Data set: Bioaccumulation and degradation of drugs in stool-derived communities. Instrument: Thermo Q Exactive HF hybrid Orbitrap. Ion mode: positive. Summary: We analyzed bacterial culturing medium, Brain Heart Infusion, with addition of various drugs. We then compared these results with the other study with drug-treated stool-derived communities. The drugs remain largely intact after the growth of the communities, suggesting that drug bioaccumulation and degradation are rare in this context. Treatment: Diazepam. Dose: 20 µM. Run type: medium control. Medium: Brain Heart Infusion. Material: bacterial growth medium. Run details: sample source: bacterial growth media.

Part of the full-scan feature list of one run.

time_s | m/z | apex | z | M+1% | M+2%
166 | 304.1616 | 1.7e6 | - | - | -
166 | 274.0920 | 1.7e6 | - | - | -
166 | 287.1171 | 1.6e6 | - | - | -
166 | 446.2249 | 1.6e6 | - | - | -
166 | 357.1884 | 1.4e6 | - | - | -
166 | 391.2348 | 1.1e6 | - | - | -
166 | 179.1285 | 1.1e6 | - | - | -
166 | 254.6477 | 9.4e5 | - | - | -
166 | 170.1653 | 9.0e5 | - | - | -
166 | 180.0867 | 8.8e5 | - | - | -
166 | 385.2560 | 8.3e5 | - | - | -
166 | 515.2833 | 8.0e5 | - | - | -
166 | 258.1558 | 7.5e5 | - | - | -
166 | 647.3243 | 6.7e5 | - | - | -
166 | 404.7557 | 5.3e5 | - | - | -
166 | 447.2087 | 5.3e5 | - | - | -
166 | 274.1766 | 5.1e5 | - | - | -
166 | 85.0765 | 4.8e5 | - | - | -
166 | 182.9852 | 4.7e5 | - | - | -
166 | 601.3192 | 4.6e5 | - | - | -
166 | 410.1584 | 4.3e5 | - | - | -
166 | 83.1511 | 3.4e5 | - | - | -
166 | 149.0267 | 4.0e6 | - | - | -
166 | 253.0933 | 2.7e6 | - | - | -
166 | 64.5264 | 2.2e6 | - | - | -
166 | 653.3617 | 1.5e6 | 1 | 40 | -
166 | 188.0353 | 1.3e6 | - | - | -
166 | 499.2589 | 9.4e5 | 2 | 68 | -
166 | 432.2083 | 9.1e5 | - | - | -
166 | 334.1439 | 8.1e5 | - | - | -
166 | 718.3621 | 7.7e5 | - | - | -
166 | 75.0268 | 5.6e5 | - | - | -
166 | 484.2660 | 5.2e5 | - | - | -
166 | 129.1388 | 4.6e5 | - | - | -
167 | 231.0978 | 2.2e6 | - | - | -
167 | 383.2040 | 2.0e6 | - | - | -
167 | 364.1616 | 1.9e6 | - | - | -
167 | 502.2512 | 1.4e6 | - | - | -
167 | 328.6937 | 1.3e6 | 2 | 42 | -
167 | 487.2167 | 1.3e6 | - | - | -
167 | 303.1454 | 9.2e5 | - | - | -
167 | 454.1934 | 6.0e5 | - | - | -
167 | 368.1459 | 4.9e5 | - | - | -
167 | 409.1820 | 4.5e5 | - | - | -
167 | 340.1981 | 4.0e6 | 1 | 17 | -
167 | 230.1862 | 3.9e6 | 1 | 20 | -
167 | 263.1062 | 2.3e6 | - | - | -
167 | 519.2295 | 2.2e6 | - | - | -
167 | 345.1767 | 1.5e6 | - | - | -
167 | 423.2602 | 1.4e6 | - | - | -
167 | 265.0849 | 1.3e6 | - | - | -
167 | 524.2120 | 1.3e6 | - | - | -
167 | 693.2486 | 1.0e6 | - | - | -
167 | 408.1978 | 8.8e5 | - | - | -
167 | 543.2542 | 8.3e5 | - | - | -
167 | 333.1659 | 7.3e5 | - | - | -
167 | 253.1295 | 7.0e5 | - | - | -
167 | 523.2264 | 5.3e5 | - | - | -
167 | 136.0618 | 4.6e5 | - | - | -
168 | 184.0734 | 3.6e6 | - | - | -
168 | 389.2033 | 3.2e6 | - | - | -
168 | 656.3803 | 2.7e6 | 1 | 50 | -
168 | 545.3077 | 2.5e6 | - | - | -
168 | 125.0001 | 2.1e6 | - | - | -
168 | 252.1709 | 1.9e6 | - | - | -
168 | 198.1236 | 1.5e6 | - | - | -
168 | 361.1982 | 1.4e6 | - | - | -
168 | 64.7777 | 1.3e6 | - | - | -
168 | 433.1929 | 1.1e6 | - | - | -
168 | 612.3003 | 1.0e6 | - | - | -
168 | 259.2750 | 1.0e6 | - | - | -
168 | 64.7787 | 9.5e5 | - | - | -
168 | 390.7526 | 9.3e5 | - | - | -
168 | 296.0658 | 8.8e5 | - | - | -
168 | 256.9529 | 8.5e5 | - | - | -
168 | 424.2194 | 7.2e5 | - | - | -
168 | 98.9848 | 6.8e5 | - | - | -
168 | 316.1634 | 6.4e5 | - | - | -
168 | 101.0712 | 4.4e5 | - | - | -
168 | 259.1073 | 3.5e6 | - | - | -
168 | 551.2840 | 1.9e6 | - | - | -
168 | 477.2196 | 1.8e6 | - | - | -
168 | 650.3667 | 1.0e6 | - | - | -
168 | 573.2882 | 9.4e5 | - | - | -
168 | 360.2687 | 8.4e5 | - | - | -
168 | 467.2617 | 6.9e5 | - | - | -
168 | 460.3131 | 6.7e5 | - | - | -
168 | 303.1550 | 6.0e5 | - | - | -
168 | 338.1825 | 5.5e5 | - | - | -
168 | 219.1284 | 5.3e5 | - | - | -
168 | 687.3914 | 5.1e5 | - | - | -
168 | 449.2239 | 4.6e5 | - | - | -
168 | 516.3145 | 4.2e5 | - | - | -
168 | 109.0689 | 3.1e6 | - | - | -
168 | 325.0430 | 1.7e6 | - | - | -
168 | 329.1824 | 1.5e6 | - | - | -
168 | 83.0608 | 1.3e6 | - | - | -
168 | 323.1914 | 1.3e6 | - | - | -
168 | 780.4975 | 1.3e6 | - | - | -
168 | 440.2251 | 1.1e6 | - | - | -
168 | 61.0316 | 9.1e5 | - | - | -
168 | 598.3919 | 9.0e5 | - | - | -
168 | 297.1079 | 8.8e5 | - | - | -
168 | 423.2351 | 8.3e5 | - | - | -
168 | 608.2959 | 8.3e5 | - | - | -
168 | 292.1502 | 8.2e5 | - | - | -
168 | 239.1392 | 7.9e5 | - | - | -
168 | 394.1280 | 6.8e5 | - | - | -
168 | 245.1263 | 6.1e5 | - | - | -
168 | 213.0160 | 5.9e5 | - | - | -
168 | 241.6577 | 5.6e5 | - | - | -
168 | 456.2934 | 5.1e5 | - | - | -
168 | 376.1913 | 4.1e5 | - | - | -
169 | 190.1186 | 4.9e6 | - | - | -
169 | 333.1920 | 3.0e6 | - | - | -
169 | 362.1559 | 2.8e6 | - | - | -
169 | 431.2137 | 2.0e6 | - | - | -
169 | 227.1027 | 1.1e6 | - | - | -
169 | 606.2618 | 9.7e5 | - | - | -
169 | 261.1940 | 6.9e5 | - | - | -
169 | 98.0240 | 6.8e5 | - | - | -
169 | 660.3201 | 6.4e5 | - | - | -
169 | 342.0698 | 6.1e5 | - | - | -
169 | 488.3074 | 6.1e5 | - | - | -
169 | 442.2775 | 5.7e5 | - | - | -
169 | 346.1612 | 5.6e5 | - | - | -
169 | 430.2772 | 5.4e5 | - | - | -
169 | 457.2408 | 5.2e5 | - | - | -
169 | 248.1131 | 5.1e5 | - | - | -
169 | 579.8288 | 4.8e5 | - | - | -
169 | 319.1401 | 2.3e6 | - | - | -
169 | 302.1347 | 2.1e6 | - | - | -
169 | 588.2990 | 1.9e6 | - | - | -
169 | 453.2455 | 1.9e6 | - | - | -
169 | 428.2866 | 1.7e6 | 1 | 22 | -
169 | 199.0826 | 1.5e6 | - | - | -
169 | 192.0866 | 1.5e6 | - | - | -
169 | 398.2043 | 1.4e6 | - | - | -
169 | 274.1397 | 1.4e6 | - | - | -
169 | 248.1241 | 1.2e6 | - | - | -
169 | 134.0579 | 1.1e6 | - | - | -
169 | 531.2775 | 9.6e5 | - | - | -
169 | 230.1500 | 8.7e5 | - | - | -
169 | 65.0485 | 8.2e5 | - | - | -
169 | 226.1550 | 7.8e5 | - | - | -
169 | 359.1561 | 6.9e5 | - | - | -
169 | 65.0495 | 6.7e5 | - | - | -
169 | 155.0428 | 6.7e5 | - | - | -
169 | 72.0499 | 5.9e5 | - | - | -
169 | 63.2034 | 5.9e5 | - | - | -
169 | 70.0292 | 5.7e5 | - | - | -
169 | 72.0511 | 5.1e5 | - | - | -
169 | 63.2043 | 4.6e5 | - | - | -
169 | 631.3230 | 5.0e6 | 1 | 33 | -
169 | 385.1289 | 3.2e6 | - | - | -
169 | 151.0793 | 2.8e6 | - | - | -
169 | 620.2775 | 2.2e6 | 1 | 28 | -
169 | 149.0576 | 1.5e6 | - | - | -
169 | 436.2404 | 1.3e6 | - | - | -
169 | 162.0761 | 1.3e6 | - | - | -
169 | 387.1989 | 1.2e6 | - | - | -
169 | 393.2245 | 1.0e6 | - | - | -
169 | 131.0340 | 9.2e5 | - | - | -
169 | 299.1005 | 9.2e5 | - | - | -
169 | 74.0242 | 8.6e5 | - | - | -
169 | 509.2723 | 7.0e5 | - | - | -
169 | 483.2568 | 6.9e5 | - | - | -
169 | 243.1702 | 6.7e5 | - | - | -
169 | 171.0764 | 6.5e5 | - | - | -
169 | 150.0760 | 6.5e5 | - | - | -
169 | 239.1503 | 6.3e5 | - | - | -
169 | 417.1984 | 6.2e5 | - | - | -
169 | 504.2299 | 6.1e5 | - | - | -
169 | 647.3611 | 5.9e5 | - | - | -
169 | 377.2216 | 5.9e5 | - | - | -
169 | 494.2722 | 3.8e5 | - | - | -
170 | 188.1758 | 4.6e6 | - | - | -
170 | 201.0870 | 2.9e6 | - | - | -
170 | 389.2508 | 2.7e6 | 1 | 23 | -
170 | 275.1252 | 2.2e6 | - | - | -
170 | 678.3204 | 1.9e6 | 1 | 44 | -
170 | 343.1724 | 1.9e6 | - | - | -
170 | 370.2087 | 1.2e6 | - | - | -
170 | 289.1509 | 1.2e6 | - | - | -
170 | 395.2291 | 8.4e5 | - | - | -
170 | 388.2191 | 7.9e5 | - | - | -
170 | 446.2978 | 4.7e5 | - | - | -
170 | 113.0712 | 4.5e5 | - | - | -
170 | 159.0765 | 4.4e6 | - | - | -
170 | 359.2403 | 4.2e6 | 1 | 22 | -
170 | 238.1550 | 3.2e6 | - | - | -
170 | 301.1508 | 2.8e6 | - | - | -
170 | 566.2935 | 2.3e6 | 1 | 33 | -
170 | 364.1535 | 1.9e6 | - | - | -
170 | 283.6503 | 1.6e6 | - | - | -
170 | 373.2557 | 1.5e6 | - | - | -
170 | 402.2714 | 1.4e6 | - | - | -
170 | 379.2088 | 1.4e6 | - | - | -
170 | 218.1864 | 1.1e6 | - | - | -
170 | 419.1771 | 1.0e6 | - | - | -
170 | 371.2402 | 8.5e5 | - | - | -
170 | 354.2134 | 8.5e5 | - | - | -
170 | 324.6624 | 8.3e5 | - | - | -
170 | 186.1237 | 7.3e5 | - | - | -
170 | 228.1707 | 7.0e5 | - | - | -
170 | 422.2396 | 6.2e5 | - | - | -
170 | 545.2568 | 6.0e5 | - | - | -
170 | 551.2932 | 5.1e5 | - | - | -
170 | 404.2332 | 3.7e5 | - | - | -
171 | 203.1392 | 3.9e6 | 1 | 9 | -
171 | 204.0979 | 3.2e6 | - | - | -
171 | 282.1183 | 2.8e6 | 1 | 11 | -
171 | 131.1292 | 2.3e6 | - | - | -
171 | 458.2245 | 2.2e6 | 1 | 22 | -
171 | 447.2274 | 1.9e6 | - | - | -
171 | 198.0527 | 1.7e6 | - | - | -
171 | 415.1938 | 1.5e6 | - | - | -
171 | 408.2342 | 1.5e6 | - | - | -
171 | 359.1924 | 1.1e6 | - | - | -
171 | 365.2184 | 9.5e5 | - | - | -
171 | 254.1501 | 6.2e5 | - | - | -
171 | 442.3021 | 6.2e5 | - | - | -
171 | 99.3035 | 5.7e5 | - | - | -
171 | 447.7289 | 5.2e5 | - | - | -
171 | 62.0606 | 4.5e5 | - | - | -
171 | 454.2374 | 4.0e5 | - | - | -
171 | 338.1379 | 3.6e5 | - | - | -
171 | 451.2301 | 3.6e5 | - | - | -
171 | 552.2303 | 4.9e6 | 1 | 26 | -
171 | 326.1824 | 4.2e6 | 1 | 16 | -
171 | 454.3026 | 3.2e6 | 1 | 20 | -
171 | 274.2124 | 2.7e6 | 1 | 18 | -
171 | 713.4194 | 2.5e6 | 1 | 34 | -
171 | 227.6548 | 1.8e6 | - | - | -
171 | 212.1394 | 1.7e6 | - | - | -
171 | 511.2507 | 1.3e6 | 1 | 29 | -
171 | 446.2253 | 1.1e6 | - | - | -
171 | 374.2034 | 8.3e5 | - | - | -
171 | 460.2335 | 6.9e5 | - | - | -
171 | 458.2974 | 6.9e5 | - | - | -
171 | 164.1288 | 6.0e5 | - | - | -
171 | 649.8637 | 6.0e5 | 2 | 90 | -
171 | 264.1079 | 5.7e5 | - | - | -
171 | 395.7449 | 5.6e5 | - | - | -
171 | 137.6099 | 5.4e5 | - | - | -
171 | 558.2889 | 4.9e5 | - | - | -
171 | 189.1234 | 4.1e5 | - | - | -
171 | 99.3054 | 3.5e5 | - | - | -
171 | 644.3073 | 4.2e6 | 1 | 30 | -
171 | 170.0924 | 4.2e6 | - | - | -
171 | 290.1347 | 3.9e6 | 1 | 14 | -
171 | 341.2184 | 2.9e6 | 1 | 18 | -
171 | 723.3647 | 2.7e6 | 3 | 123 | -
171 | 315.1663 | 2.3e6 | - | - | -
171 | 211.1078 | 1.7e6 | - | - | -
171 | 343.2341 | 1.4e6 | - | - | -
171 | 278.1349 | 1.4e6 | - | - | -
171 | 519.2933 | 1.4e6 | 1 | 31 | -
171 | 502.2987 | 1.3e6 | - | - | -
171 | 213.1711 | 1.3e6 | - | - | -
171 | 679.6849 | 1.3e6 | 3 | 99 | -
171 | 319.1500 | 1.2e6 | - | - | -
171 | 427.2301 | 7.0e5 | - | - | -
171 | 131.3327 | 6.9e5 | - | - | -
171 | 157.1336 | 5.9e5 | - | - | -
171 | 385.2201 | 5.6e5 | - | - | -
171 | 131.3358 | 5.1e5 | - | - | -
171 | 272.1969 | 4.7e5 | - | - | -
171 | 390.1985 | 4.2e5 | - | - | -
171 | 264.1688 | 4.1e5 | - | - | -
171 | 173.0210 | 4.0e5 | - | - | -
171 | 251.6529 | 3.7e5 | - | - | -
171 | 513.3146 | 3.4e5 | - | - | -
172 | 361.2446 | 5.0e6 | 1 | 18 | -
172 | 417.2457 | 5.0e6 | 1 | 18 | -
172 | 334.1609 | 4.4e6 | 1 | 15 | -
172 | 252.1078 | 4.1e6 | 1 | 8 | -
172 | 463.2036 | 2.3e6 | 1 | 21 | 33
172 | 234.0973 | 2.2e6 | - | - | -
172 | 387.1873 | 2.2e6 | - | - | -
172 | 348.0705 | 1.6e6 | - | - | -
172 | 450.2569 | 1.2e6 | 1 | 18 | -
172 | 351.2029 | 1.1e6 | - | - | -
172 | 287.1171 | 9.5e5 | - | - | -
172 | 428.2141 | 9.0e5 | - | - | -
172 | 288.2277 | 8.6e5 | - | - | -
172 | 507.2690 | 7.7e5 | - | - | -
172 | 596.3770 | 6.4e5 | - | - | -
172 | 372.1879 | 6.3e5 | - | - | -
172 | 405.7818 | 6.2e5 | - | - | -
172 | 434.2246 | 6.0e5 | - | - | -
172 | 268.1655 | 4.3e5 | - | - | -
172 | 476.2350 | 3.9e5 | - | - | -
172 | 423.2234 | 3.9e5 | - | - | -
172 | 428.2618 | 2.8e6 | 1 | 20 | -
172 | 442.7478 | 2.5e6 | 2 | 42 | -
172 | 443.2182 | 2.1e6 | 2 | 39 | -
172 | 724.3148 | 1.6e6 | 1 | 33 | -
172 | 365.1054 | 1.3e6 | - | - | -
172 | 559.2720 | 1.1e6 | - | - | -
172 | 409.2202 | 1.1e6 | - | - | -
172 | 444.2816 | 1.0e6 | - | - | -
172 | 214.6344 | 9.8e5 | - | - | -
172 | 358.1721 | 8.8e5 | - | - | -
172 | 403.1823 | 8.4e5 | - | - | -
172 | 318.1297 | 7.5e5 | - | - | -
172 | 485.2352 | 7.2e5 | - | - | -
172 | 174.1600 | 7.1e5 | - | - | -
172 | 325.1130 | 7.1e5 | - | - | -
172 | 488.2830 | 6.7e5 | - | - | -
172 | 409.2440 | 5.9e5 | - | - | -
172 | 373.1833 | 5.9e5 | - | - | -
172 | 669.3559 | 4.9e5 | - | - | -
172 | 515.3188 | 4.7e5 | - | - | -
172 | 402.1980 | 4.3e5 | - | - | -
172 | 529.3345 | 4.0e5 | - | - | -
172 | 390.1773 | 3.7e5 | - | - | -
172 | 473.3087 | 3.7e5 | - | - | -
172 | 217.1184 | 3.6e5 | - | - | -
173 | 405.1981 | 3.6e6 | 1 | 16 | 12
173 | 661.3309 | 3.0e6 | 3 | 90 | -
173 | 416.2141 | 2.8e6 | 1 | 24 | -
173 | 600.2990 | 2.6e6 | 1 | 28 | -
173 | 418.2660 | 1.8e6 | 1 | 25 | -
173 | 398.2036 | 1.4e6 | - | - | -
173 | 381.2135 | 9.5e5 | - | - | -
173 | 267.1011 | 9.1e5 | - | - | -
173 | 300.1665 | 8.9e5 | - | - | -
173 | 313.6972 | 6.9e5 | - | - | -
173 | 352.7265 | 6.4e5 | - | - | -
173 | 432.2817 | 5.7e5 | - | - | -
173 | 757.3746 | 4.9e5 | - | - | -
173 | 303.1741 | 4.5e5 | - | - | -
173 | 103.1233 | 4.0e5 | - | - | -
173 | 369.2498 | 4.0e6 | 1 | 20 | -
173 | 443.7429 | 3.5e6 | 2 | 39 | -
173 | 375.2354 | 3.3e6 | 1 | 18 | -
173 | 185.1285 | 3.3e6 | - | - | -
173 | 375.2235 | 3.2e6 | - | - | -
173 | 414.2712 | 3.2e6 | 1 | 25 | -
173 | 360.6874 | 2.6e6 | 2 | 39 | -
173 | 373.2446 | 2.6e6 | - | - | -
173 | 294.1673 | 2.5e6 | - | - | -
173 | 400.2554 | 1.8e6 | - | - | -
173 | 187.1259 | 1.8e6 | 2 | 22 | -
173 | 435.2085 | 1.2e6 | - | - | -
173 | 425.7245 | 1.2e6 | - | - | -
173 | 111.5591 | 1.2e6 | - | - | -
173 | 198.0874 | 1.1e6 | - | - | -
173 | 617.6508 | 1.1e6 | 3 | 120 | -
173 | 589.2828 | 1.1e6 | - | - | -
173 | 384.1877 | 1.0e6 | - | - | -
173 | 147.5873 | 9.9e5 | - | - | -
173 | 111.5616 | 9.5e5 | - | - | -
173 | 325.0430 | 7.3e5 | - | - | -
173 | 626.3877 | 7.2e5 | - | - | -
173 | 422.7357 | 6.9e5 | - | - | -
173 | 318.6771 | 6.6e5 | - | - | -
173 | 318.2026 | 6.5e5 | - | - | -
173 | 349.1903 | 6.1e5 | - | - | -
173 | 421.1928 | 4.6e5 | - | - | -
173 | 278.6764 | 4.3e5 | - | - | -
173 | 549.3035 | 3.9e6 | 1 | 25 | -
173 | 357.2497 | 3.9e6 | 1 | 18 | -
173 | 179.1285 | 3.7e6 | 2 | 19 | -
173 | 402.2462 | 2.4e6 | 1 | 17 | -
173 | 422.2504 | 2.2e6 | 1 | 22 | -
173 | 383.2039 | 1.6e6 | - | - | -
173 | 416.2616 | 1.6e6 | - | - | -
173 | 388.2556 | 1.5e6 | - | - | -
173 | 460.2755 | 6.3e5 | - | - | -
173 | 250.1657 | 6.2e5 | - | - | -
173 | 224.1394 | 6.1e5 | - | - | -
173 | 548.2930 | 5.7e5 | - | - | -
173 | 61.5447 | 5.5e5 | - | - | -
173 | 68.5461 | 5.5e5 | - | - | -
173 | 474.2919 | 5.1e5 | - | - | -
173 | 499.2990 | 4.8e5 | - | - | -
173 | 612.3722 | 4.8e5 | - | - | -
173 | 247.1783 | 4.6e5 | - | - | -
173 | 295.0961 | 4.6e5 | - | - | -
173 | 61.5456 | 4.5e5 | - | - | -
173 | 68.5472 | 4.1e5 | - | - | -
173 | 408.2241 | 3.7e5 | - | - | -
173 | 241.1295 | 3.5e5 | - | - | -
174 | 205.0820 | 4.8e6 | 1 | 7 | -
174 | 331.2089 | 4.3e6 | 1 | 13 | -
174 | 679.3526 | 3.8e6 | 1 | 34 | -
174 | 180.0866 | 2.5e6 | - | - | -
174 | 345.1769 | 2.0e6 | - | - | -
174 | 348.1404 | 1.9e6 | - | - | -
174 | 374.2394 | 1.9e6 | - | - | -
174 | 275.1551 | 1.8e6 | 2 | 38 | -
174 | 472.2902 | 1.6e6 | - | - | -
174 | 312.1669 | 1.5e6 | - | - | -
174 | 546.2402 | 1.5e6 | 1 | 30 | -
174 | 462.2197 | 1.3e6 | - | - | -
174 | 413.7627 | 1.1e6 | - | - | -
174 | 188.1394 | 1.1e6 | - | - | -
174 | 225.1236 | 1.0e6 | - | - | -
